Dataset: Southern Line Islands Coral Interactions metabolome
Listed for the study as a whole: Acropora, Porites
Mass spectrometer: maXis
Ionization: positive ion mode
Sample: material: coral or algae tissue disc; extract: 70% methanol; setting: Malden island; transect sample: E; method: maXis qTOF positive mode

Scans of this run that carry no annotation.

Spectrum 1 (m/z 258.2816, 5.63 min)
         m/z       I(rel)
      98.969           38
     108.011           36
     120.082           36
     122.998           41
     124.007           37
     133.065           48
     133.086           46
     137.967           50
     143.077           39
     145.096           72
     156.038           38
     157.936           43
     158.048           39
     160.122           49
     160.984           33
     161.141           49
     170.978           39
     182.078           37
     183.105           46
     184.079           33
     198.092           38
     198.922          100
     199.927           40
     209.118           40
     214.917           37
     216.938           42
     234.953           56
     255.132           41

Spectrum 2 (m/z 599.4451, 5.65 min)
         m/z       I(rel)
     104.107           38
     115.071           35
     117.093           98
     173.132           40
     175.133           48
     181.083           37
     228.055           36
     235.136           46
     299.062           35
     333.166           38
     351.145           35
     352.037           33
     352.075           40
     363.163           45
     367.167           53
     367.675           62
     371.202           32
     408.219           35
     429.064           52
     435.038           35
     437.192          100
     461.011           35
     464.848           33
     494.827           37
     500.897           51
     514.585           40
     533.269           39
     534.283           37

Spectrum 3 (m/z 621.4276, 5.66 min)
         m/z       I(rel)
      90.978            3
     133.067            3
     133.086            3
     214.092            3
     214.247            3
     243.859            3
     301.187            3
     303.159            3
     377.251            3
     388.063            3
     391.088            3
     391.139            4
     414.712            3
     436.680            3
     437.193           11
     438.202            3
     453.301            3
     482.189            3
     484.127            3
     486.052            3
     486.131            4
     497.918            3
     500.907            3
     536.310            3
     540.082            3
     600.456            3
     619.222            3
     621.419          100

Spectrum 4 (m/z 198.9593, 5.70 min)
         m/z       I(rel)
     106.996           16
     116.973           18
     117.959           18
     120.091           26
     120.952           44
     122.948          100
     138.957           32
     139.952           17
     140.962           23
     148.075           23
     151.037           27
     155.112           24
     156.969           30
     157.956           23
     159.078           23
     160.026           27
     164.039           23
     168.962           25
     173.022           25
     174.976           39
     175.967           22
     176.975           49
     182.904           20

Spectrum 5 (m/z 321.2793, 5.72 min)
         m/z       I(rel)
     117.018            9
     119.083            9
     123.117            9
     127.071            9
     130.168            9
     135.038            8
     139.068           12
     156.974           15
     157.017            9
     163.138           10
     163.858            8
     209.038            9
     209.150          100
     210.144           10
     217.099           11
     226.996           12
     229.157           15
     231.080            9
     252.150           10
     253.137            9
     259.907           15
     266.264            9
     267.092            9
     276.231            9
     288.224           11
     304.196           10
     305.200           10
     319.199           10

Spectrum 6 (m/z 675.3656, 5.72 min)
         m/z       I(rel)
     105.070           47
     111.046           26
     117.072           33
     123.117           31
     135.116           51
     149.134           27
     161.093           33
     170.103           28
     173.136           54
     183.120           26
     199.147           26
     203.921           27
     215.183           51
     239.181           42
     241.199           43
     243.213           46
     259.213           30
     260.206           34
     351.250           39
     437.197          100
     437.275           25
     438.212           40
     460.418           32
     563.353           26
     671.320           28
     672.327           59
     673.333           48
     675.357           33

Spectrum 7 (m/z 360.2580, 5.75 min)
         m/z       I(rel)
     109.102           29
     117.070           30
     118.080           32
     120.023           36
     124.055           40
     125.008           31
     131.000           55
     146.105           29
     149.026           36
     156.033           55
     173.119           29
     178.120           29
     188.920           27
     193.015           39
     194.931           40
     205.034           34
     212.906           32
     224.087           35
     230.059           28
     252.902           34
     255.034           32
     260.202          100
     260.251           33
     261.260           28
     275.197           33
     293.061           34
     330.871           34
     336.185           31

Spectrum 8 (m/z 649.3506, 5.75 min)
         m/z       I(rel)
     123.121           32
     133.099           25
     135.119           27
     147.119           27
     149.129           25
     164.070           36
     233.189           72
     246.121           30
     246.190           32
     248.719           25
     259.163           25
     263.126           28
     273.249           27
     303.124           28
     304.130           32
     305.130           31
     311.259           34
     325.233           36
     348.236           28
     360.899           25
     374.069           36
     393.161           24
     437.193          100
     438.200           51
     439.852           33
     449.972           33
     469.672           26
     474.480           32

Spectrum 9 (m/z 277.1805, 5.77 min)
         m/z       I(rel)
      97.046           51
      98.976           53
     101.027           59
     105.070           46
     109.023           60
     112.923           58
     118.922           57
     124.990           55
     126.097           48
     131.000           93
     131.089           58
     132.011           60
     133.063           61
     135.081           53
     136.929           55
     145.101           49
     149.015          100
     166.955           48
     174.965           58
     186.009           46
     191.955           58
     198.929           58
     199.070           67
     200.931           58
     207.026           49
     216.943           77
     225.917           54
     235.949           47

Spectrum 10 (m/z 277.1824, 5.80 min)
         m/z       I(rel)
      98.979           27
     112.989           28
     116.930           43
     116.988           37
     121.098           35
     123.080           28
     125.026           36
     129.064           31
     131.001          100
     132.955           30
     135.081           29
     140.988           33
     149.009           26
     155.001           36
     157.936           33
     162.049           33
     165.086           27
     173.004           27
     178.931           28
     180.947           27
     193.054           33
     198.932           97
     201.041           27
     202.945           33
     210.121           29
     216.944           27
     231.080           28
     234.950           44

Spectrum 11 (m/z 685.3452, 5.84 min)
         m/z       I(rel)
     136.059            9
     179.107            6
     197.121            7
     201.134            8
     222.081            6
     224.117            6
     239.181           14
     257.194            8
     331.853            6
     346.177            9
     346.659            7
     347.178           11
     348.169            7
     362.098            7
     365.123            7
     433.964            9
     435.761            7
     437.193          100
     438.202           16
     439.193            9
     453.157            6
     455.082            6
     498.780            6
     502.958            8
     519.237            7
     525.278            9
     545.954            7
     656.419            7

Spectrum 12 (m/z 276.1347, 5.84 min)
         m/z       I(rel)
      91.058           30
     102.018           28
     102.866           30
     109.019           28
     115.963           28
     123.044           33
     131.001           90
     133.033           28
     134.945           28
     142.120           35
     143.009           37
     149.015          100
     150.019           39
     159.116           26
     173.007           32
     184.977           29
     185.928           35
     191.021           32
     197.107           27
     198.933           65
     198.958           30
     213.100           30
     230.953           28
     234.945           32
     249.002           34
     251.063           32
     261.939           26
     265.063           26

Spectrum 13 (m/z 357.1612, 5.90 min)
         m/z       I(rel)
     111.086           36
     120.090           35
     130.999           76
     133.104           35
     156.039           41
     158.998           36
     173.006           34
     181.019           35
     182.033           41
     191.018           34
     192.164           35
     194.097           36
     195.104           89
     219.052           90
     220.051           35
     230.104           41
     236.843           39
     245.075           45
     263.026           35
     276.130          100
     277.135           38
     287.043           35
     290.031           43
     291.192           35
     311.063           55
     316.170           39
     339.199           34
     348.150           35

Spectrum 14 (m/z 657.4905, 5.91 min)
         m/z       I(rel)
      95.084           45
     127.043          100
     147.115           47
     158.106           54
     160.122           51
     163.059           52
     165.155           58
     171.114           46
     189.076           52
     238.232           65
     241.197           57
     277.115           48
     286.965           55
     332.241           59
     333.246           70
     357.157           66
     361.231           48
     376.799           45
     437.196           82
     438.203           89
     439.825           51
     442.279           48
     457.025           45
     480.901           66
     509.218           48
     519.473           54
     601.218           46
     621.110           55

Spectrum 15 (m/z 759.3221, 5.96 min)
         m/z       I(rel)
     171.995           45
     228.049           52
     291.036           42
     293.042           45
     321.050          100
     323.072           48
     331.193           41
     343.040           41
     344.202           44
     347.226           47
     349.168           50
     381.073           43
     381.123           56
     389.209           48
     416.940           46
     430.092           43
     436.388           43
     437.096           72
     437.186           63
     455.107           44
     455.150           50
     489.278           41
     526.236           46
     538.243           41
     583.248           45
     698.348           52
     713.303           58
     734.721           43

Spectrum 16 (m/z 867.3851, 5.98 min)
         m/z       I(rel)
     173.043            9
     279.097           10
     290.988           10
     292.089            8
     321.168            8
     379.326           10
     410.887           11
     411.258            7
     447.299            8
     453.055            9
     453.166          100
     454.173           33
     455.163           12
     456.276            7
     456.961            8
     457.165           13
     474.385            8
     477.046            8
     489.230           11
     538.784            9
     581.112            7
     697.353           10
     727.687            8
     734.549            8
     744.665           14
     749.349           10
     779.959            7
     865.453            9

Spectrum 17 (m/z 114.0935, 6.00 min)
         m/z       I(rel)
     114.092          100

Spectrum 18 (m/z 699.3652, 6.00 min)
         m/z       I(rel)
     159.114           17
     173.048           15
     202.041           16
     262.139           21
     268.301           15
     282.244           17
     288.914           17
     295.118           15
     337.266           15
     397.185           18
     397.907           16
     436.863           17
     437.193          100
     437.246           18
     438.202           40
     451.870           16
     453.162           16
     453.199           20
     468.094           20
     489.221           18
     498.385           19
     507.683           22
     521.099           16
     538.308           16
     571.365           23
     614.185           15
     697.342           53
     697.444           21

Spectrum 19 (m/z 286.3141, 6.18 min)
         m/z       I(rel)
     102.090           81
     115.026           70
     117.063           79
     118.073           63
     119.081           75
     133.037           81
     134.056           65
     146.093           72
     147.105           82
     148.070           77
     152.965           65
     155.018           84
     155.085           72
     157.099           75
     158.960           67
     159.038           67
     162.090           82
     163.079           67
     167.004           70
     181.048          100
     196.922           75
     201.993           77
     210.889           67
     211.007           93
     233.902           81
     240.230           68
     252.095           70
     252.909           72

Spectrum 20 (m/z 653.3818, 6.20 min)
         m/z       I(rel)
     107.086           26
     111.078           21
     123.119           26
     135.116           18
     137.134           27
     149.135           33
     163.062           23
     163.161           21
     173.945           18
     209.112           21
     219.212           28
     220.219           22
     221.209           19
     237.221          100
     255.237           18
     257.244           22
     311.250           68
     312.260           26
     313.277           39
     316.870           18
     329.263           40
     338.176           24
     388.859           21
     483.654           25
     522.125           18
     531.765           18
     535.268           19
     651.383           19

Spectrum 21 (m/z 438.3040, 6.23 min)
         m/z       I(rel)
      98.984          100
     136.927           43
     138.098           35
     142.035           50
     153.130           48
     155.007           42
     167.107           34
     173.026           36
     210.118           39
     223.072           38
     233.218           34
     239.235           42
     247.221           36
     271.124           38
     273.084           34
     276.933           40
     277.178           38
     293.141           41
     297.275           35
     301.114           35
     303.121           34
     304.119           39
     320.869           34
     321.025           43
     351.388           42
     360.252           39
     419.007           35
     421.279           37

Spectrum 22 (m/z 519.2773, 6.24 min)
         m/z       I(rel)
     104.106            7
     127.073            8
     149.134            7
     151.073            8
     156.078            7
     164.161            7
     179.931            7
     184.074           27
     186.074            7
     186.110            7
     188.092            7
     194.117            7
     210.075            7
     212.914            8
     215.063            8
     228.007            6
     249.181            8
     251.158            8
     271.131          100
     272.127           30
     272.282            8
     275.165            8
     286.318            7
     315.190            7
     409.226            8
     415.324            7
     431.277            7
     459.274            7

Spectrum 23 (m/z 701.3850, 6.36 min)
         m/z       I(rel)
     179.030           59
     250.181           59
     355.190           61
     376.240           57
     380.277           56
     380.685          100
     383.201           70
     408.317           54
     417.245           61
     420.178           84
     423.317           62
     433.177           57
     437.193           93
     438.177           72
     438.212           54
     438.858           90
     439.705           57
     447.856           67
     451.223           56
     453.234           59
     454.196           66
     475.144           61
     522.954           74
     539.362           59
     575.273           61
     620.293           64
     699.431           57
     699.742           72

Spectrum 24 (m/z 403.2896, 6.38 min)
         m/z       I(rel)
      97.064           33
     107.087           44
     119.081           35
     121.101          100
     131.093           35
     133.103           72
     133.123           53
     135.082           40
     135.119           57
     145.060           38
     147.119           34
     156.046           37
     156.977           34
     157.097           60
     163.067           43
     167.087           76
     170.100           37
     187.116           33
     191.068           40
     192.966           37
     199.156           34
     210.133           37
     223.151           40
     247.084           34
     281.186           40
     294.247           44
     303.131           36
     347.178           41

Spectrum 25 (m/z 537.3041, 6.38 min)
         m/z       I(rel)
     104.114           68
     133.102           39
     172.045           46
     188.147           41
     191.104           33
     197.132           35
     214.923           33
     235.094           39
     261.070           41
     272.125           34
     276.103           40
     277.132           38
     287.314           48
     289.155          100
     289.212           52
     290.160           43
     294.134           42
     302.144           48
     307.172           35
     340.186           38
     402.981           38
     406.224           33
     409.174           34
     458.823           37
     458.993           42
     467.178           37
     529.199           35
     537.302           92

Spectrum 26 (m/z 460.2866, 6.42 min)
         m/z       I(rel)
     120.139           15
     134.105           20
     171.114           18
     205.011           16
     235.970           16
     254.065           19
     264.949           19
     275.124           17
     295.199           17
     305.130           19
     308.875           18
     327.149           19
     331.998           16
     337.275           29
     342.206           31
     359.213           26
     360.203           20
     361.212           19
     375.213           29
     385.195           36
     399.194           19
     399.229           26
     401.831           20
     403.236           18
     417.238          100
     417.387           17
     418.292           17
     448.782           17

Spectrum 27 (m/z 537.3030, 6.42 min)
         m/z       I(rel)
     101.023           21
     135.111           26
     140.143           22
     167.033           22
     224.105           21
     233.094           37
     233.169           22
     234.103           21
     271.130           41
     272.148           22
     288.133           24
     289.153          100
     290.161           22
     290.920           21
     291.202           28
     291.227           20
     293.134           21
     301.138           21
     337.237           24
     350.169           22
     360.891           20
     393.259           27
     394.179           23
     394.456           22
     395.481           24
     419.178           25
     451.497           24
     537.304           59

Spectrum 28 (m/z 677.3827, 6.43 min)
         m/z       I(rel)
      95.097           15
      97.066           15
     133.099           17
     135.047           14
     188.103           17
     203.969           14
     231.059           16
     270.970           15
     288.106           14
     294.140           18
     337.160           17
     350.207           14
     353.335           17
     373.249           19
     393.196           18
     413.280           28
     414.189           18
     432.340           15
     432.456           16
     474.840           15
     492.779           17
     504.700           15
     504.808           15
     595.278           18
     599.262           15
     603.195           15
     675.292           16
     677.375          100

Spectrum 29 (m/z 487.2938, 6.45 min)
         m/z       I(rel)
      45.025           21
     104.108          100
     109.063           21
     122.071           18
     132.098           23
     135.121           19
     177.091           21
     178.107           18
     193.070           24
     195.092           20
     205.200           19
     217.126           19
     237.189           23
     242.280           27
     308.142           23
     309.079           22
     311.255           19
     345.208           23
     372.880           19
     374.831           29
     388.349           19
     402.198           23
     402.837           25
     405.194           20
     428.857           20
     443.251           18
     485.184           19
     487.289           52

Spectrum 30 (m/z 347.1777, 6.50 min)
         m/z       I(rel)
     107.964           60
     109.099           54
     121.098           55
     131.021           59
     133.072           65
     141.023           55
     155.087           55
     156.035           81
     159.036           65
     170.958           60
     203.024           74
     207.123           70
     215.022           63
     235.167           54
     237.073           79
     253.156           58
     263.035           54
     266.134           78
     273.009           59
     291.233           73
     293.066          100
     294.055           64
     301.118           81
     311.062           62
     319.125           55
     325.126           69
     333.087           54
     345.192           54

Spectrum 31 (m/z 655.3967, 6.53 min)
         m/z       I(rel)
     127.032           24
     135.045           30
     163.057           51
     175.131           27
     221.142           31
     239.233           63
     267.073           24
     277.145           24
     278.143           31
     313.275          100
     314.273           40
     314.967           30
     331.282           42
     351.191           32
     371.203           25
     389.298           45
     390.309           37
     391.249           44
     392.313           26
     407.188           31
     424.854           26
     437.200           57
     449.171           28
     485.973           24
     490.238           26
     493.947           33
     613.251           25
     655.405           24

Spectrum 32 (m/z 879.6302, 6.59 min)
         m/z       I(rel)
     299.293            6
     333.148            8
     341.225           10
     377.216            7
     390.387            7
     397.273           15
     398.286            6
     415.656            6
     418.880            7
     419.186            7
     420.177            7
     422.300           10
     422.960            6
     423.304           15
     440.312          100
     441.317           32
     441.371           10
     442.313           12
     481.289            7
     484.285            8
     490.361            6
     512.348           10
     520.326            7
     525.236            6
     533.198            6
     539.300            7
     673.137            9
     696.848            6

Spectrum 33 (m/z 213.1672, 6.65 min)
         m/z       I(rel)
     103.052           39
     105.070           32
     109.098           33
     113.966           47
     115.058           32
     117.069           38
     128.063           48
     129.070           42
     130.079           48
     131.057           49
     131.083           43
     138.105           32
     141.070          100
     142.079           80
     143.085           85
     145.101           50
     155.086           97
     156.086           34
     157.097           74
     161.025           35
     167.084           45
     173.085           32
     174.970           48
     177.022           40
     178.899           40
     183.112           33
     185.982           41
     203.064           48

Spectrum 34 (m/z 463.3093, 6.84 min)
         m/z       I(rel)
     133.083           51
     143.086           98
     145.107           50
     154.966           49
     158.081           51
     159.830           57
     183.116           70
     197.028           53
     197.129           57
     199.096           49
     208.075           50
     213.170           50
     217.082           49
     237.097           51
     244.248           69
     261.157           69
     262.106           59
     270.165           49
     273.068           51
     293.168           75
     333.141          100
     335.168           51
     340.193           56
     350.169           53
     393.232           62
     401.217           53
     419.251           53
     461.295           83

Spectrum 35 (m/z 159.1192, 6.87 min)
         m/z       I(rel)
      88.083           53
     105.068           41
     115.055           46
     116.059           54
     117.065           35
     117.100           35
     128.064          100
     129.074           99
     130.099            9
     133.943           18
     134.943           36
     141.068           28
     143.089           50
     144.077           28
     144.096           34
     146.090           40

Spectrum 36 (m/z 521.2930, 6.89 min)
         m/z       I(rel)
     131.089            4
     270.314            6
     271.129          100
     271.327            6
     272.133           20
     273.144           46
     274.150            5
     275.134            4
     327.131            4
     421.227            5

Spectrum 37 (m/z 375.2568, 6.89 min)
         m/z       I(rel)
     105.068           46
     116.064           60
     119.051           52
     120.963           45
     123.009           43
     129.066           48
     135.102           62
     142.070           43
     191.038           52
     193.090           46
     209.067           45
     213.144           53
     213.164          100
     235.922           43
     242.147           46
     253.064           44
     269.116           53
     272.023           52
     273.127           51
     289.148           51
     291.090           47
     305.153           57
     307.134           54
     317.214           46
     331.208           48
     346.233           47
     359.203           51
     360.332           43

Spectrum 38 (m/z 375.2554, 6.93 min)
         m/z       I(rel)
     105.005           38
     121.083           37
     127.052           39
     149.043           39
     153.020           38
     159.961           38
     165.022           36
     169.022           35
     176.118           51
     183.114           38
     195.963           37
     206.087           37
     209.086           46
     213.095           35
     215.987           35
     227.113           37
     243.105           37
     245.103           45
     256.078           43
     261.144           59
     271.140           38
     273.075           38
     282.068           41
     327.134           35
     351.158           43
     360.204           35
     371.173           35
     375.250          100

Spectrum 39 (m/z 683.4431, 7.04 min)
         m/z       I(rel)
     123.044            9
     153.089            8
     183.122            9
     192.142           10
     247.212            8
     270.321           19
     276.122            8
     293.247            9
     297.203            8
     333.139           15
     337.176            9
     352.213            8
     363.205            8
     370.172            9
     380.292            8
     399.245            8
     402.214            8
     405.189            9
     406.168            8
     418.286           10
     419.176           13
     419.382           11
     420.188            9
     423.308           10
     447.097           11
     566.248            9
     620.897           10
     683.438          100

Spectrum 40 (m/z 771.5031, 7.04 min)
         m/z       I(rel)
      87.862           39
     104.116           61
     118.075           43
     128.951           44
     187.143           51
     237.293           43
     269.083           42
     333.148          100
     334.156           56
     349.125           43
     349.172           47
     371.199           43
     375.116           54
     375.239           40
     392.305           44
     461.324           42
     463.297           44
     475.330           40
     502.445           40
     503.262           46
     521.080           60
     595.036           48
     606.436           44
     638.758           43
     711.568           46
     726.190           47
     769.433           46
     769.499           40

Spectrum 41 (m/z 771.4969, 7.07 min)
         m/z       I(rel)
     137.060           62
     301.142           62
     327.117           62
     327.164           77
     333.134           60
     349.202           85
     373.184          100
     374.189           70
     375.167           75
     375.248           83
     378.184           60
     391.281           67
     404.862           60
     408.208           62
     418.205           67
     447.089           62
     472.567           65
     483.200           62
     485.206           63
     485.342           60
     493.196           73
     572.541           68
     606.677           60
     692.998           60
     728.472           58
     767.459           77
     769.252           60
     769.412           63

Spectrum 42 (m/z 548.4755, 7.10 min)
         m/z       I(rel)
     104.104            8
     105.094           10
     113.065           10
     129.064            9
     154.159            8
     155.070            7
     165.101           10
     177.008            8
     199.093            8
     207.994           11
     261.156            7
     262.110            7
     267.086            7
     270.315          100
     271.317           41
     273.143           22
     285.148           13
     297.147           11
     297.184            9
     298.147            9
     301.140           54
     337.160            8
     350.207            7
     433.247            7
     443.251           12
     461.264           12
     545.276            8
     546.337           11

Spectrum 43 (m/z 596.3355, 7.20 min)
         m/z       I(rel)
     299.163            4
     311.161          100
     312.166            8
     317.159            8
     319.166            6
     319.224            4
     320.174            4
     327.124           10
     328.125            5
     345.145            4
     349.176           16
     593.365            5

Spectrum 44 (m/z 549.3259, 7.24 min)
         m/z       I(rel)
     190.005            5
     192.076            4
     207.997            8
     251.121            5
     271.130           10
     273.147           49
     273.189            5
     274.152           17
     275.158            6
     277.132            8
     291.233            6
     297.146           32
     297.175            7
     298.148            5
     298.189            5
     299.161          100
     300.166           22
     301.140            7
     319.214            4
     381.310            5
     445.246            4
     461.266           13
     462.289            5
     481.268            5
     482.256            7
     487.282            8
     517.172            5
     533.333            4

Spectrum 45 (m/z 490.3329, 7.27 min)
         m/z       I(rel)
     115.078           24
     119.085           20
     130.163           20
     140.141           21
     141.059           21
     165.089           20
     175.084           26
     176.988           19
     193.082           19
     235.097           19
     255.104           19
     265.093           19
     265.138           32
     288.867           19
     333.136           19
     335.176           20
     341.172           27
     360.128           20
     371.986           21
     383.150           21
     401.166           21
     429.269           21
     439.776           22
     445.285           29
     447.280          100
     448.281           28
     487.367           25
     488.377           22

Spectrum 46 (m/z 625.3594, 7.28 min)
         m/z       I(rel)
     130.822            6
     151.074            6
     215.103           10
     231.098            5
     235.131            6
     263.139            6
     283.032            6
     285.143            7
     291.148            6
     297.159            6
     298.348            6
     299.165           21
     299.311            6
     322.141            7
     347.112            6
     347.218           10
     349.176          100
     350.183           35
     351.142            6
     351.180           17
     353.213            7
     363.156            7
     363.277            6
     366.324           10
     366.353            6
     381.917            7
     493.245            9
     590.898            6

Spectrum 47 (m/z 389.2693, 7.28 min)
         m/z       I(rel)
     112.024           74
     114.008           64
     117.070           72
     123.084           64
     131.062           67
     133.104           67
     139.010           71
     139.125           65
     145.097           70
     149.016           67
     166.088           72
     168.084           72
     169.094           74
     173.132           65
     174.952           88
     210.968           67
     230.128           62
     240.910           65
     247.153           64
     250.160           68
     265.147           72
     286.127           67
     292.188           74
     299.187           72
     300.252           65
     319.159           67
     331.219           64
     387.234          100

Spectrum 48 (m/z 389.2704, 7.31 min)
         m/z       I(rel)
     108.998           77
     123.117           87
     133.083           70
     140.138           80
     149.025           72
     161.133           75
     163.981           72
     164.095           66
     171.953           79
     175.115           74
     182.113           70
     194.992           82
     207.040           82
     213.034           67
     221.003           69
     234.186           67
     239.026           75
     242.888           72
     252.036          100
     279.193           67
     297.159           85
     309.096           77
     322.193           69
     330.043           85
     367.130           80
     369.215           74
     371.287           80
     382.130           69

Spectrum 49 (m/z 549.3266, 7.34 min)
         m/z       I(rel)
     120.967            4
     271.131            4
     273.146           70
     274.149           14
     275.149            7
     298.337            5
     299.161          100
     300.163           26

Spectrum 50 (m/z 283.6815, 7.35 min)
         m/z       I(rel)
      72.063           74
     112.991           80
     119.087           83
     127.082           96
     127.149           87
     147.115           76
     149.096           78
     150.963           74
     153.121           67
     155.010           74
     160.967           76
     161.191           67
     162.092           91
     175.099           67
     178.088           78
     184.070           80
     185.107           70
     193.120           72
     197.082           72
     224.081           89
     225.941           70
     226.894           70
     240.236           87
     243.102           81
     248.952           96
     262.958           93
     264.139          100
     270.113           93

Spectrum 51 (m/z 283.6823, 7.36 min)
         m/z       I(rel)
      95.092           56
      97.097           62
     101.059           58
     104.106           56
     109.102           61
     112.986           58
     121.015           72
     123.117           68
     131.004           85
     135.118           73
     136.934          100
     151.098           56
     161.131           70
     164.917           62
     165.155           58
     173.038           72
     184.074           61
     188.075           65
     204.983           63
     205.122           63
     210.971           61
     216.941           73
     225.042           72
     226.923           56
     235.952           59
     240.181           68
     268.300          100
     276.016           63
